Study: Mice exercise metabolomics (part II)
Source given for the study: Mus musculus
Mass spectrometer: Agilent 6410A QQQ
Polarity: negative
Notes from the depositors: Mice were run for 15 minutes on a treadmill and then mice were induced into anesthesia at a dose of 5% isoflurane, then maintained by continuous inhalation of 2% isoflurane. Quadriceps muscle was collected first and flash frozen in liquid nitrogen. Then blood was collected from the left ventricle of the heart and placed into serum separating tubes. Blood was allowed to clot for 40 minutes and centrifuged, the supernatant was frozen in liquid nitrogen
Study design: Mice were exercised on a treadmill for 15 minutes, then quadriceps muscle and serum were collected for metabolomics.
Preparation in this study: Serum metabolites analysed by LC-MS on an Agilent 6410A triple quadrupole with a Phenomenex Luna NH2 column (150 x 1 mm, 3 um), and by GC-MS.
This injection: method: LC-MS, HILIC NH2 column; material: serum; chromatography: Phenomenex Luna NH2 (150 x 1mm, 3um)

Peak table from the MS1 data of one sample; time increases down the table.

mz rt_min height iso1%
377.089 1.83 1.2e3 -
531.285 1.83 1.2e3 -
505.278 1.83 1.2e3 -
372.137 1.83 1.2e3 -
519.273 1.83 1.0e3 -
358.160 1.83 1.0e3 -
291.105 1.83 1.0e3 -
332.100 1.83 9.7e2 -
460.233 1.83 8.7e2 -
132.998 1.83 7.7e2 -
287.913 1.83 7.5e2 -
134.974 1.83 7.3e2 -
341.034 1.85 1.6e3 -
132.871 1.85 1.5e3 -
116.966 1.85 1.5e3 -
234.924 1.85 1.4e3 -
502.263 1.85 1.1e3 -
219.849 1.85 1.0e3 -
449.290 1.85 1.0e3 -
463.271 1.85 8.4e2 -
637.349 1.85 8.0e2 -
340.041 1.85 7.1e2 -
503.275 1.86 1.8e3 -
255.825 1.86 1.7e3 -
174.958 1.86 1.5e3 -
195.036 1.86 1.2e3 -
168.839 1.86 1.1e3 -
174.063 1.86 9.2e2 -
297.825 1.86 8.4e2 -
794.946 1.88 1.7e3 -
177.036 1.88 1.3e3 -
170.836 1.88 1.2e3 -
744.952 1.88 1.1e3 -
694.959 1.88 9.9e2 -
416.270 1.88 9.9e2 -
94.927 1.88 8.2e2 -
239.065 1.88 8.2e2 -
122.971 1.88 8.0e2 -
844.945 1.88 7.9e2 -
161.845 1.88 7.4e2 -
176.986 1.90 1.7e3 -
250.982 1.90 1.7e3 -
172.834 1.90 1.5e3 -
219.846 1.90 1.4e3 -
164.837 1.90 8.8e2 -
268.902 1.90 7.3e2 -
607.375 1.90 7.2e2 -
194.907 1.91 1.2e3 -
444.241 1.91 1.0e3 -
173.958 1.91 9.9e2 -
513.296 1.93 1.5e3 -
501.266 1.93 1.5e3 -
447.269 1.93 1.1e3 -
663.344 1.93 9.5e2 62
967.997 1.93 7.8e2 -
153.871 1.93 7.7e2 -
174.830 1.93 7.7e2 -
602.532 1.95 1.6e3 -
433.296 1.95 1.6e3 43
284.957 1.95 8.9e2 -
129.092 1.95 7.6e2 -
165.042 1.96 1.4e3 -
243.179 1.96 1.2e3 -
630.565 1.96 1.0e3 -
473.269 1.96 7.3e2 -
194.937 1.98 7.4e2 -
622.328 2.00 9.2e2 -
374.301 2.00 8.6e2 -
651.607 2.01 1.3e3 -
367.353 2.01 1.0e3 -
339.045 2.01 9.3e2 -
92.937 2.01 8.6e2 -
280.998 2.01 8.2e2 -
624.586 2.03 1.3e3 36
365.250 2.03 1.0e3 -
274.063 2.03 9.8e2 -
345.103 2.03 9.2e2 -
794.956 2.03 8.6e2 -
255.833 2.03 7.8e2 -
596.549 2.03 7.5e2 -
427.371 2.05 1.8e3 -
585.350 2.05 1.8e3 53
308.306 2.05 1.6e3 -
123.022 2.05 1.4e3 -
417.083 2.05 1.1e3 -
129.102 2.05 9.5e2 -
199.181 2.05 8.6e2 -
177.051 2.05 8.5e2 -
258.934 2.05 8.0e2 -
412.354 2.05 7.4e2 -
119.030 2.06 1.9e3 -
143.117 2.06 1.7e3 -
223.039 2.06 1.6e3 -
623.325 2.06 1.3e3 -
186.984 2.06 1.1e3 -
288.919 2.06 7.5e2 -
435.185 2.06 6.9e2 -
274.054 2.11 9.5e2 -
162.840 2.13 1.8e3 -
624.576 2.13 1.2e3 -
